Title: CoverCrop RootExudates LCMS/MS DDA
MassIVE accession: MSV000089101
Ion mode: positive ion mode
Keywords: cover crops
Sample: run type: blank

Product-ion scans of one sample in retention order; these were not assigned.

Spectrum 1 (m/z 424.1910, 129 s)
ions = {244.1582: 100, 406.2060: 49, 244.1485: 27, 226.1430: 22, 335.1224: 14, 245.1580: 14, 396.1494: 7, 117.0617: 7, 158.0856: 7, 226.1611: 6, 227.1497: 6, 162.0813: 6, 262.1652: 6, 112.1086: 5, 236.1355: 5, 388.1957: 5, 155.0340: 4, 277.0925: 4, 245.1723: 4, 178.0561: 4, 221.1189: 4, 333.0972: 4}

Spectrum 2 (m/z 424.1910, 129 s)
ions = {244.1566: 100, 406.2059: 30, 244.1661: 29, 262.1625: 21, 226.1418: 21, 301.0630: 14, 244.1432: 14, 245.1566: 13, 250.0394: 12, 162.0804: 11, 213.1275: 11, 127.0826: 10, 262.1727: 10, 234.0877: 9, 228.1733: 9, 324.1432: 8, 406.2244: 8, 74.0283: 7, 227.1563: 7, 253.1617: 7, 324.1569: 7, 393.0916: 7}

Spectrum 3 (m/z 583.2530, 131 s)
ions = {303.1324: 100, 304.1345: 17, 177.0995: 10, 425.1472: 5, 350.0555: 5, 244.0551: 4, 427.1632: 4, 497.8006: 3, 506.7282: 3, 182.1132: 3, 430.1447: 3, 321.2198: 3, 235.1407: 3, 317.7311: 2, 379.1154: 2, 100.0848: 2, 195.0741: 2, 308.0988: 2, 439.1591: 2, 511.1404: 2, 281.1377: 2, 422.1820: 2}

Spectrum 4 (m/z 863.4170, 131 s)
ions = {863.4216: 100, 303.1292: 29, 597.2943: 12, 583.2639: 9, 598.3094: 9, 281.1449: 8, 584.2870: 7, 669.1854: 6, 268.0550: 6, 317.1341: 5, 651.9762: 5, 732.3545: 5, 822.2023: 5, 698.2927: 5, 282.1438: 5, 177.0897: 5, 583.3188: 5, 726.1608: 5, 837.3484: 5, 583.2828: 4, 597.3225: 4, 244.0584: 4}

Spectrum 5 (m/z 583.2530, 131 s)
ions = {303.1330: 100, 304.1306: 18, 452.1848: 10, 465.1853: 9, 295.1628: 8, 129.0490: 7, 281.1535: 7, 177.0925: 7, 379.1339: 6, 350.2164: 6, 282.1488: 6, 419.1918: 6, 215.1442: 5, 278.9380: 5, 199.1072: 4, 254.0631: 4, 208.0857: 4, 379.0491: 4, 325.1518: 4, 507.2077: 4, 300.3420: 4, 350.1302: 4}

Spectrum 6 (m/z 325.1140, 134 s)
ions = {194.1041: 100, 307.1236: 39, 307.1371: 33, 308.1728: 26, 208.1179: 24, 100.0441: 23, 164.0883: 19, 198.0094: 17, 160.0573: 15, 254.1103: 14, 281.1598: 13, 169.8586: 13, 134.0570: 12, 168.1085: 12, 308.1489: 12, 150.0934: 11, 289.2127: 11, 143.1234: 11, 179.0918: 11, 111.0781: 10, 240.0459: 10, 308.0950: 10}

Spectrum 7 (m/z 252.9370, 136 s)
ions = {235.9556: 100, 234.9728: 71, 109.0539: 52, 125.0698: 50, 234.9861: 25, 144.0768: 21, 81.0598: 21, 126.0738: 19, 109.0803: 18, 122.0938: 17, 68.0540: 17, 80.0577: 17, 136.1116: 17, 94.0307: 17, 96.0833: 16, 207.1486: 15, 136.0808: 15, 152.1089: 14, 97.0142: 14, 108.0752: 14, 135.0742: 14, 180.0629: 14}

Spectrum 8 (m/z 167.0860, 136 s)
ions = {84.9605: 100, 150.0922: 48, 109.0748: 48, 117.0613: 23, 122.0221: 19, 148.0836: 16, 81.0428: 15, 81.0475: 13, 93.0637: 12, 122.0978: 10, 85.0688: 9, 81.0609: 9, 106.0638: 9, 95.0650: 9, 110.0587: 8, 103.0576: 8, 109.0291: 8, 91.0573: 8, 165.0740: 8, 140.0569: 8, 85.0399: 7, 82.0729: 7}

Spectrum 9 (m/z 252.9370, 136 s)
ions = {235.9595: 100, 234.9732: 67, 125.0720: 50, 126.0779: 30, 166.0747: 27, 152.1178: 23, 109.0724: 22, 125.0788: 21, 152.0749: 18, 207.9646: 15, 108.0804: 13, 109.0500: 12, 167.0909: 12, 189.1398: 12, 195.1256: 12, 109.0934: 12, 149.1062: 12, 119.0374: 12, 236.7891: 11, 163.0753: 11, 80.0530: 11, 193.1500: 10}

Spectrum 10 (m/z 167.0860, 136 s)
ions = {84.9594: 100, 109.0746: 75, 81.0449: 54, 95.0630: 29, 122.0309: 27, 150.0914: 24, 152.0632: 23, 94.0643: 22, 84.9669: 22, 80.0572: 19, 82.0482: 19, 110.0827: 18, 77.0422: 17, 108.0870: 17, 150.0985: 17, 123.0803: 17, 80.0518: 16, 109.0841: 15, 117.0557: 14, 133.0999: 14, 79.0602: 12, 54.0390: 12}

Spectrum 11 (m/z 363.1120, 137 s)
ions = {260.1041: 100, 214.1461: 84, 304.0943: 75, 232.1578: 14, 278.1110: 13, 261.1111: 10, 305.0972: 9, 346.1917: 8, 196.1357: 8, 261.1013: 8, 86.0338: 8, 278.1255: 7, 132.0661: 6, 231.1464: 6, 346.1778: 5, 96.0503: 5, 114.0590: 4, 111.0639: 4, 176.0739: 4, 232.1087: 3, 147.0839: 3, 227.1210: 3}

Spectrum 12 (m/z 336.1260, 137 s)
ions = {187.0731: 100, 215.0677: 20, 114.0576: 10, 122.0989: 9, 96.0868: 8, 277.1321: 8, 221.1107: 8, 203.1239: 7, 120.0810: 7, 177.1498: 7, 160.0790: 6, 216.0628: 6, 137.0891: 6, 141.0760: 5, 128.0487: 5, 185.0930: 5, 189.1031: 5, 171.0933: 5, 222.1227: 5, 278.1084: 5, 275.1389: 5, 152.0728: 4}

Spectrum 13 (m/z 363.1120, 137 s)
ions = {214.1441: 100, 260.1028: 77, 304.0916: 68, 304.1031: 27, 132.0691: 14, 261.1088: 12, 278.1150: 11, 196.1373: 10, 305.0977: 10, 232.1542: 10, 86.0335: 10, 232.1647: 9, 346.2020: 8, 346.1847: 7, 232.1096: 5, 87.0416: 4, 206.1427: 4, 243.9742: 3, 147.0862: 3, 265.1210: 3, 111.0650: 3, 346.1437: 3}

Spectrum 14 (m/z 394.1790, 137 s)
ions = {244.1544: 100, 376.1969: 14, 226.1443: 13, 245.1574: 10, 262.1660: 4, 358.1879: 3, 377.1994: 1, 227.1469: 1, 162.0762: 1}

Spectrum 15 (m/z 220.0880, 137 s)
ions = {160.1126: 100, 134.0961: 36, 145.0911: 29, 142.0947: 29, 124.0755: 29, 90.0535: 28, 162.0898: 24, 174.1307: 16, 138.0544: 15, 70.0342: 15, 146.0915: 13, 98.0268: 13, 90.0580: 13, 202.1113: 12, 134.1048: 12, 92.0521: 11, 174.0907: 11, 124.0807: 11, 177.1216: 11, 148.0806: 9, 160.0825: 9, 176.1003: 9}

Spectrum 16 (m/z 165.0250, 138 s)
ions = {77.0388: 100, 95.0486: 79, 120.0796: 55, 92.0599: 55, 137.1126: 50, 119.0545: 50, 91.0537: 48, 95.0562: 47, 151.0653: 34, 148.1194: 34, 92.0532: 30, 133.0868: 26, 132.0843: 26, 91.0484: 24, 148.1091: 24, 79.0558: 22, 94.0647: 19, 95.0636: 18, 107.0681: 17, 137.0981: 17, 93.0743: 17, 77.0446: 17}

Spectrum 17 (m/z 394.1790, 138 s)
ions = {244.1545: 100, 376.1971: 14, 226.1441: 13, 245.1580: 11, 358.1874: 4, 262.1653: 4, 377.2003: 2, 144.0668: 2}

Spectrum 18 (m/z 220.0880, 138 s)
ions = {160.1115: 100, 124.0775: 80, 98.0244: 39, 90.0555: 31, 70.0285: 23, 95.0539: 23, 121.0856: 20, 125.0252: 20, 134.0923: 19, 176.1017: 19, 161.1159: 18, 67.0555: 16, 144.0803: 15, 162.1107: 15, 184.0967: 14, 161.0880: 14, 113.0637: 13, 106.0688: 13, 142.0866: 12, 109.0675: 12, 109.0811: 11, 143.0743: 10}

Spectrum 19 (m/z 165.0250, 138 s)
ions = {77.0395: 100, 91.0543: 74, 137.1100: 37, 95.0545: 27, 95.0490: 26, 151.0684: 25, 119.0514: 24, 120.0795: 21, 148.1203: 19, 92.0578: 18, 135.0990: 18, 150.0591: 17, 109.0772: 15, 148.1076: 15, 65.0393: 14, 93.0784: 13, 120.0881: 12, 109.0834: 12, 123.0449: 12, 119.0468: 10, 106.0656: 10, 104.0597: 9}

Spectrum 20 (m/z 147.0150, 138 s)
ions = {91.0559: 100, 77.0407: 31, 130.0752: 24, 120.0826: 21, 92.0619: 19, 119.0511: 17, 132.0551: 15, 132.0786: 15, 93.0720: 15, 133.0502: 13, 79.0479: 11, 132.0622: 10, 103.0507: 10, 107.0808: 10, 65.0458: 10, 130.0375: 10, 131.0494: 10, 107.0622: 9, 128.0577: 9, 107.0723: 9, 79.0546: 8, 104.0528: 8}

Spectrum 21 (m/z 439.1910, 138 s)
ions = {235.1446: 100, 382.2016: 71, 281.1556: 33, 281.1462: 30, 213.1266: 24, 236.1444: 20, 194.0770: 18, 236.1550: 17, 263.1417: 16, 383.1991: 15, 222.0756: 14, 282.1510: 14, 310.1183: 13, 192.0693: 13, 218.0594: 12, 410.1654: 11, 315.0255: 11, 396.2597: 10, 112.1113: 10, 323.1265: 10, 199.1090: 10, 281.1125: 10}

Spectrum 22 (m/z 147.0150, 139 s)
ions = {91.0540: 100, 91.0598: 62, 120.0771: 57, 131.0479: 50, 144.0836: 32, 107.0494: 26, 77.0380: 25, 132.0791: 20, 105.0617: 19, 80.0554: 16, 106.0709: 16, 133.0551: 15, 107.0574: 15, 131.0727: 15, 103.0514: 15, 132.0703: 15, 102.0332: 15, 78.0348: 14, 132.0556: 12, 128.0510: 11, 130.0736: 9, 106.0623: 9}

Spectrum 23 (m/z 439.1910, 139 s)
ions = {235.1439: 100, 281.1473: 40, 382.1935: 33, 194.0835: 20, 222.0777: 11, 213.1293: 11, 128.0693: 10, 100.0788: 10, 382.1796: 9, 368.1943: 8, 213.1176: 8, 103.0511: 7, 380.1439: 7, 153.0697: 7, 177.0995: 7, 362.1559: 7, 203.1049: 7, 306.0921: 7, 281.1675: 7, 199.1094: 6, 410.1589: 6, 129.0652: 6}

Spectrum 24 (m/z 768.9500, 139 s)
ions = {170.0818: 100, 188.0934: 48, 566.2212: 46, 128.0768: 24, 379.1480: 23, 162.0769: 19, 421.1404: 19, 411.8290: 17, 608.2262: 17, 144.0648: 15, 548.2211: 14, 636.1723: 14, 145.0749: 14, 189.0963: 13, 567.2425: 13, 379.1271: 12, 218.0592: 12, 567.2147: 11, 380.1324: 11, 103.0620: 10, 549.2219: 10, 126.0583: 9}

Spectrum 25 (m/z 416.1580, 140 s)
ions = {275.0737: 100, 255.1002: 52, 245.0603: 23, 255.1104: 14, 165.0637: 11, 399.1215: 11, 197.0427: 11, 130.0791: 11, 110.1050: 10, 303.2874: 10, 210.0579: 10, 224.9858: 9, 104.1157: 8, 380.1904: 8, 299.0752: 8, 70.0692: 8, 153.0681: 8, 149.0738: 8, 169.0578: 7, 280.1703: 7, 143.0789: 7, 296.1085: 7}

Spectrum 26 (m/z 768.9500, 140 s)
ions = {188.0920: 100, 566.2255: 39, 379.1392: 39, 128.0716: 27, 170.0767: 18, 170.0853: 18, 608.2254: 15, 126.0564: 12, 608.2437: 11, 549.2092: 11, 218.0671: 11, 266.1126: 10, 162.0827: 9, 405.1570: 8, 423.1617: 8, 144.0619: 8, 678.7390: 8, 138.0513: 7, 144.0693: 6, 120.0727: 5, 269.1090: 5, 343.1066: 5}

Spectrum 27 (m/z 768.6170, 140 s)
ions = {188.0924: 100, 170.0801: 89, 188.0841: 37, 405.1575: 32, 128.0735: 30, 361.1218: 25, 567.2269: 21, 658.1905: 20, 367.1863: 18, 566.2190: 17, 144.0679: 16, 126.0543: 14, 218.0620: 14, 749.2809: 13, 548.2070: 12, 577.6767: 12, 343.1146: 11, 200.0635: 10, 396.1372: 10, 549.2145: 9, 440.1101: 9, 364.0012: 9}

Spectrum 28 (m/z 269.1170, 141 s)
ions = {136.0758: 100, 110.0607: 14, 106.0692: 14, 245.1668: 13, 131.0866: 12, 109.0739: 11, 165.1030: 11, 122.0550: 10, 125.0754: 9, 190.0743: 9, 209.1200: 9, 95.0589: 8, 166.0817: 8, 167.1154: 8, 123.0604: 8, 168.0954: 8, 234.1872: 8, 137.0788: 8, 147.0488: 8, 170.0654: 8, 205.1317: 8, 252.1481: 8}

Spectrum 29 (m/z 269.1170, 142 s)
ions = {136.0767: 100, 167.1220: 25, 137.0758: 22, 209.1344: 14, 183.0958: 12, 112.1116: 11, 252.1771: 11, 150.0885: 10, 149.1081: 9, 210.1186: 9, 124.0600: 9, 171.0988: 9, 191.1115: 9, 238.0920: 9, 252.1674: 9, 251.1519: 8, 95.0604: 8, 224.1443: 8, 207.1544: 8, 159.1005: 8, 142.0612: 8, 98.0988: 7}

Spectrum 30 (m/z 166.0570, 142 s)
ions = {84.9596: 100, 84.9658: 63, 91.0546: 52, 120.0782: 36, 77.0435: 35, 120.0866: 34, 103.0582: 28, 133.0880: 22, 121.0772: 20, 79.0561: 20, 105.0606: 18, 95.0553: 18, 77.0386: 17, 93.0650: 16, 107.0771: 16, 122.0999: 15, 94.0634: 15, 94.0684: 14, 133.0520: 14, 149.0225: 14, 148.0821: 13, 109.0737: 13}

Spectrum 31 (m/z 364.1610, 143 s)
ions = {235.1423: 100, 214.1433: 46, 236.1534: 27, 149.0328: 27, 144.0715: 24, 187.1617: 20, 223.1679: 20, 147.0788: 18, 203.0772: 17, 306.1086: 17, 305.1017: 16, 153.1015: 16, 116.0323: 15, 175.0436: 15, 144.0618: 14, 158.0654: 14, 220.1107: 14, 194.1031: 13, 189.0838: 13, 215.1441: 13, 244.0914: 13, 132.0669: 12}

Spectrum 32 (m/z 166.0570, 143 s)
ions = {84.9591: 100, 122.1000: 32, 122.0751: 24, 149.1040: 24, 149.0722: 23, 120.0772: 22, 106.0645: 18, 133.0878: 17, 148.1130: 16, 149.1126: 14, 150.0307: 14, 92.0598: 13, 122.0629: 12, 93.0696: 12, 108.0872: 12, 120.0861: 12, 122.1125: 12, 96.0676: 12, 77.0366: 10, 109.0779: 10, 97.0745: 10, 118.0630: 10}

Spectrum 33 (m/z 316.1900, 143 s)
ions = {112.1148: 100, 112.1067: 39, 120.0681: 29, 237.0718: 26, 209.1017: 25, 116.0714: 25, 136.0755: 23, 108.0946: 22, 113.1204: 21, 109.0776: 18, 258.1511: 15, 189.0646: 15, 193.0819: 15, 288.1108: 15, 171.0395: 14, 94.0648: 14, 139.0328: 14, 214.1291: 14, 258.0505: 14, 134.1090: 13, 142.0539: 13, 167.0903: 13}

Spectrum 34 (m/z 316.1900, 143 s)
ions = {112.1135: 100, 86.0580: 15, 147.0838: 14, 193.0825: 13, 84.0456: 12, 191.0388: 11, 143.0867: 10, 212.1295: 10, 121.0936: 9, 158.0574: 9, 122.1025: 9, 256.1402: 9, 115.0815: 8, 128.0703: 8, 124.0827: 8, 199.0778: 8, 298.7840: 8, 152.0743: 8, 102.0537: 8, 98.1021: 8, 228.1464: 8, 120.0610: 7}

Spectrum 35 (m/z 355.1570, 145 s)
ions = {235.1445: 100, 281.1518: 30, 134.0640: 21, 167.0893: 15, 195.0976: 14, 114.0589: 13, 107.0512: 13, 194.0676: 13, 314.0637: 11, 177.0933: 10, 136.0750: 9, 338.0940: 9, 107.0585: 9, 191.0845: 9, 151.0932: 9, 283.1046: 9, 296.1314: 8, 206.1194: 8, 338.1169: 8, 182.1190: 8, 338.1624: 8, 225.1212: 8}

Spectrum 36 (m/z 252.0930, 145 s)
ions = {149.0241: 100, 193.0484: 40, 193.0568: 15, 206.1167: 11, 146.0948: 10, 160.1071: 9, 162.1301: 8, 150.0231: 7, 111.0562: 7, 148.0829: 7, 220.1028: 6, 160.1132: 6, 202.1006: 5, 107.0618: 5, 194.0480: 5, 122.0954: 5, 83.0637: 5, 121.0914: 5, 189.1380: 5, 122.0633: 5, 188.1338: 5, 121.0288: 5}

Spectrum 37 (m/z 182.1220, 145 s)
ions = {123.1170: 100, 97.9696: 59, 95.0622: 46, 84.0795: 37, 124.1138: 27, 123.1257: 25, 108.0839: 24, 83.0833: 23, 81.0689: 21, 168.0914: 21, 107.0874: 20, 81.0743: 19, 122.0961: 19, 165.1158: 19, 164.1144: 15, 119.0895: 15, 84.0468: 15, 125.1107: 14, 116.0592: 14, 84.0538: 13, 124.0667: 13, 137.1124: 13}

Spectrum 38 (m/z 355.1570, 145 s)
ions = {235.1411: 100, 134.0633: 46, 235.1567: 28, 281.1467: 24, 161.1037: 22, 152.1133: 18, 136.0780: 18, 215.0518: 18, 280.1300: 17, 225.1264: 17, 121.1023: 16, 113.0653: 15, 267.0913: 15, 150.0921: 14, 112.1095: 14, 70.0691: 14, 177.1095: 13, 338.1444: 12, 134.0559: 12, 135.0862: 12, 116.0801: 11, 139.0749: 11}

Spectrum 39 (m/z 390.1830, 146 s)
ions = {244.1563: 100, 226.1494: 28, 97.0289: 22, 245.1677: 16, 203.1107: 11, 181.0989: 10, 314.1567: 10, 85.0274: 9, 173.1248: 9, 176.1022: 9, 264.1314: 9, 84.0757: 9, 245.1793: 8, 144.0690: 8, 121.0981: 8, 154.1266: 8, 96.0452: 8, 217.0544: 8, 97.0332: 7, 130.0849: 7, 320.1810: 7, 181.0643: 7}

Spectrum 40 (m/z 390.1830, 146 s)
ions = {244.1551: 100, 226.1428: 22, 85.0366: 16, 245.1563: 13, 122.0980: 10, 108.0605: 9, 192.1233: 8, 187.0762: 7, 345.0862: 7, 126.0651: 6, 198.0903: 6, 303.1617: 6, 123.0816: 6, 120.0847: 5, 301.1176: 5, 390.1825: 5, 59.0515: 5, 302.1779: 5, 177.1240: 5, 215.1111: 5, 261.1648: 5, 332.2344: 5}

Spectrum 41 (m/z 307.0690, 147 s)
ions = {174.0530: 100, 189.0886: 24, 138.0937: 24, 150.0915: 21, 232.0518: 21, 137.0887: 20, 186.0530: 18, 137.0800: 18, 73.9981: 17, 194.1306: 16, 290.1466: 14, 164.1095: 14, 162.0983: 13, 201.1213: 13, 177.0739: 13, 148.0511: 12, 174.1371: 11, 147.0423: 10, 188.1098: 10, 76.0254: 10, 173.0879: 10, 180.9950: 9}

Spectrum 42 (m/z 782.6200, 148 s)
ions = {188.0930: 100, 566.2225: 47, 138.0525: 32, 128.0687: 27, 170.0856: 26, 361.1282: 26, 608.2273: 25, 421.1470: 24, 548.2123: 21, 189.0925: 18, 379.1310: 18, 608.2519: 16, 139.0616: 15, 567.2310: 15, 162.0818: 14, 387.1405: 13, 724.1908: 13, 168.0616: 12, 423.1636: 11, 609.2264: 11, 474.2226: 10, 391.1674: 10}

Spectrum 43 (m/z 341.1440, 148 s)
ions = {147.0777: 100, 130.0502: 47, 144.0649: 47, 285.1616: 30, 296.1490: 29, 130.0553: 20, 207.0852: 19, 197.1279: 19, 143.0838: 17, 112.1131: 15, 167.0013: 15, 292.0788: 14, 207.0707: 13, 200.0798: 13, 114.0584: 13, 131.0582: 13, 205.0962: 13, 324.1664: 12, 191.1188: 12, 306.1783: 12, 186.0862: 11, 276.1151: 11}

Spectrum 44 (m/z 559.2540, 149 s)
ions = {500.2041: 100, 501.2124: 13, 369.2062: 4, 352.0950: 4, 493.6801: 3, 58.0687: 3, 427.2769: 3, 443.2062: 3, 454.1987: 3, 252.0685: 3, 209.0876: 2, 371.0906: 2, 185.1366: 2, 69.0414: 2, 219.0721: 2, 373.2179: 2, 372.1225: 2, 150.1064: 2, 155.1270: 2, 175.0864: 2, 358.0671: 2, 431.1062: 2}

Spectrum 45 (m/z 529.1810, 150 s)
ions = {485.2134: 100, 486.2143: 17, 281.1502: 3, 299.2665: 1}

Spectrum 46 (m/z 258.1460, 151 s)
ions = {114.0921: 100, 111.0488: 17, 96.0813: 14, 140.0715: 12, 112.1109: 11, 213.1612: 10, 170.1037: 8, 113.1136: 8, 83.0540: 7, 212.1114: 7, 100.0812: 7, 114.0536: 5, 105.0708: 5, 198.0846: 5, 79.0576: 5, 123.0833: 5, 100.0741: 5, 83.0872: 5, 201.1294: 5, 178.1183: 4, 122.0588: 4, 160.0773: 4}

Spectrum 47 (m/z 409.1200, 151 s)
ions = {166.0699: 100, 169.0538: 61, 142.0491: 39, 114.0591: 29, 266.0900: 22, 140.0540: 20, 183.0661: 19, 289.1125: 19, 136.0749: 18, 149.0559: 18, 351.1764: 15, 147.0431: 15, 363.2685: 14, 167.0868: 14, 231.1201: 14, 366.1475: 14, 202.1117: 13, 393.1753: 13, 353.1558: 12, 251.1491: 12, 147.9885: 12, 248.1224: 12}

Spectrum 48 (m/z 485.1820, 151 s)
ions = {169.1379: 100, 426.1878: 66, 197.1251: 65, 356.1233: 61, 186.0917: 57, 118.0925: 55, 130.0470: 54, 473.2246: 52, 244.0926: 51, 247.1361: 48, 237.9889: 43, 240.1374: 43, 228.1102: 41, 442.1826: 41, 112.1147: 38, 469.1985: 38, 186.0757: 33, 205.1383: 33, 468.2275: 33, 150.1982: 32, 168.0693: 32, 320.1971: 32}

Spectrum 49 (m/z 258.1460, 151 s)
ions = {114.0937: 100, 96.0834: 28, 112.1109: 18, 186.1270: 17, 111.0516: 16, 138.0547: 14, 212.1338: 14, 179.0750: 12, 100.0844: 10, 97.0657: 9, 212.0937: 9, 112.1178: 8, 230.1349: 8, 188.0493: 8, 83.0576: 8, 84.0505: 8, 156.1008: 8, 198.1238: 8, 111.0437: 8, 122.0947: 8, 178.1218: 7, 170.0800: 7}

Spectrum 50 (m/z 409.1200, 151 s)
ions = {166.0710: 100, 169.0505: 21, 166.0850: 20, 210.0495: 18, 142.0478: 16, 293.2206: 13, 268.0253: 11, 180.0758: 11, 160.0699: 10, 142.0890: 10, 170.0550: 9, 299.1176: 9, 136.0759: 9, 174.0770: 8, 220.9742: 8, 171.0763: 8, 112.0356: 8, 189.1015: 8, 310.1710: 8, 381.2324: 7, 320.1703: 7, 267.1559: 7}

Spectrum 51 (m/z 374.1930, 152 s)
ions = {177.0951: 100, 198.1519: 65, 147.0725: 57, 356.1674: 52, 374.1925: 50, 233.1237: 44, 316.2133: 43, 232.1634: 42, 84.0438: 40, 180.0680: 36, 304.0366: 33, 101.1204: 32, 168.0965: 32, 357.1219: 32, 259.1104: 30, 112.1161: 30, 155.0531: 30, 230.0941: 27, 234.1473: 27, 278.2567: 27, 184.0826: 27, 84.0489: 26}

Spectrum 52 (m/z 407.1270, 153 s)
ions = {261.1702: 100, 407.1230: 73, 347.1451: 66, 168.0832: 62, 390.2321: 56, 197.0877: 54, 126.0561: 54, 297.1306: 44, 275.1177: 42, 190.0971: 39, 202.0708: 39, 127.0496: 37, 221.1258: 34, 202.0967: 34, 244.1659: 33, 82.0760: 32, 385.0403: 32, 237.1530: 31, 112.0819: 31, 139.0598: 30, 208.0998: 30, 362.1809: 30}

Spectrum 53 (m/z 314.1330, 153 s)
ions = {112.1143: 100, 225.1222: 36, 243.1401: 36, 214.1515: 20, 196.1198: 17, 296.2110: 17, 108.0815: 16, 125.0941: 16, 113.0355: 16, 130.0513: 14, 150.0744: 14, 227.0699: 14, 238.0245: 14, 136.0763: 14, 129.0823: 14, 74.0620: 13, 144.0724: 13, 188.1063: 13, 237.1313: 13, 113.0585: 12, 247.0872: 12, 191.1234: 12}

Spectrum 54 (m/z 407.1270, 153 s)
ions = {275.1145: 100, 365.1707: 80, 235.0396: 77, 231.1554: 75, 300.0612: 57, 330.0943: 56, 363.1359: 50, 181.0667: 43, 347.1424: 42, 277.0966: 33, 310.1688: 33, 226.0547: 31, 292.1559: 29, 176.0886: 28, 244.1474: 28, 285.1770: 28, 136.1091: 27, 212.1055: 27, 320.1922: 27, 265.1234: 26, 160.0920: 24, 129.1074: 23}

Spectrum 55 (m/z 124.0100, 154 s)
ions = {78.0348: 100, 80.0495: 87, 106.0703: 16, 77.0418: 14, 95.0574: 12, 106.0642: 11, 95.0641: 11, 109.0752: 9, 53.0408: 7, 96.0478: 7, 109.0862: 7, 107.0707: 7, 79.0552: 6, 106.0315: 6, 77.0350: 6, 92.0491: 5, 69.0456: 4, 96.0438: 4, 94.0346: 3, 110.0783: 3, 107.0650: 3, 96.0614: 3}

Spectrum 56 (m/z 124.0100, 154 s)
ions = {80.0496: 100, 78.0338: 60, 77.0398: 45, 109.0766: 27, 78.0392: 25, 107.0752: 22, 106.0645: 18, 96.0724: 18, 79.0387: 16, 96.0478: 14, 95.0589: 11, 109.0684: 10, 79.0440: 9, 79.0528: 8, 96.0417: 6, 81.0472: 6, 91.0508: 6, 122.0633: 5, 108.0453: 4, 81.0536: 4, 93.0597: 4, 53.0378: 3}

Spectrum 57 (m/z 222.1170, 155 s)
ions = {162.1276: 100, 160.1131: 19, 164.1068: 17, 121.0901: 16, 163.1333: 12, 204.1407: 10, 146.0964: 6, 147.1036: 6, 122.0999: 4, 134.0985: 4, 164.1212: 3, 161.1115: 3, 161.1195: 3, 107.0611: 3, 161.1282: 3, 163.1175: 3, 123.0909: 3, 96.0798: 2, 171.1063: 2, 145.0887: 2, 153.1130: 2, 186.1318: 2}

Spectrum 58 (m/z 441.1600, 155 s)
ions = {262.1080: 100, 279.1343: 79, 175.0806: 11, 147.0883: 11, 105.0655: 11, 133.0630: 10, 233.1323: 9, 250.1103: 8, 263.1088: 7, 116.0767: 6, 381.1506: 6, 335.2000: 5, 424.2055: 5, 385.6525: 5, 339.0922: 5, 280.1399: 4, 184.0840: 4, 261.1227: 4, 209.0633: 4, 261.1132: 4, 130.0497: 4, 328.0666: 4}

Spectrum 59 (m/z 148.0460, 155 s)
ions = {120.0811: 100, 77.0394: 86, 91.0553: 78, 79.0555: 66, 118.0713: 44, 77.0339: 39, 104.0471: 36, 132.0416: 35, 133.0909: 33, 119.0579: 33, 131.0635: 28, 105.0555: 27, 92.0524: 24, 121.0698: 24, 128.0547: 22, 132.0542: 21, 93.0660: 20, 118.0609: 20, 146.0963: 18, 102.0321: 17, 119.0755: 17, 79.0422: 16}

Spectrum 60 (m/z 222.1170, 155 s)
ions = {162.1277: 100, 160.1134: 25, 121.0894: 18, 164.1074: 17, 161.1164: 8, 146.0972: 7, 121.0836: 7, 163.1319: 7, 204.1361: 6, 122.0945: 5, 204.1467: 4, 186.1287: 3, 120.0864: 3, 147.1028: 3, 134.0948: 2, 132.0812: 2, 120.0781: 2, 145.0896: 2, 96.0766: 2, 147.1113: 2, 165.1151: 2, 131.0758: 2}

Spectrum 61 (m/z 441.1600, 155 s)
ions = {262.1069: 100, 279.1357: 76, 233.1319: 19, 133.0710: 17, 263.1127: 16, 261.1214: 12, 357.1438: 10, 121.1063: 10, 184.0792: 9, 441.1548: 9, 411.1860: 9, 184.1117: 8, 299.0746: 8, 265.1787: 8, 234.1337: 7, 175.0780: 7, 353.1892: 7, 132.0153: 7, 315.1319: 7, 405.1234: 7, 187.1054: 6, 202.0874: 6}

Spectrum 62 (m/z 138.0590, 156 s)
ions = {94.0632: 100, 77.0380: 87, 77.0451: 66, 122.0613: 50, 93.0397: 49, 121.0287: 48, 80.0503: 40, 95.0648: 35, 122.0539: 34, 109.0870: 32, 120.0823: 29, 96.0440: 29, 94.0707: 28, 65.0354: 27, 93.0593: 27, 91.0522: 24, 93.0343: 23, 108.0763: 23, 92.0466: 22, 104.0570: 21, 92.0533: 20, 104.0486: 19}

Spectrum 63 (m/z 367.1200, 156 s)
ions = {349.1352: 100, 349.1552: 34, 350.1252: 34, 350.1452: 34, 269.0817: 33, 123.0882: 27, 351.1938: 27, 309.1442: 24, 133.0606: 20, 321.1472: 20, 97.0792: 19, 185.1010: 19, 199.0703: 18, 145.0712: 18, 163.0843: 18, 152.1440: 17, 309.1021: 16, 292.0989: 16, 166.0893: 16, 194.1194: 15, 245.1260: 15, 136.0822: 15}
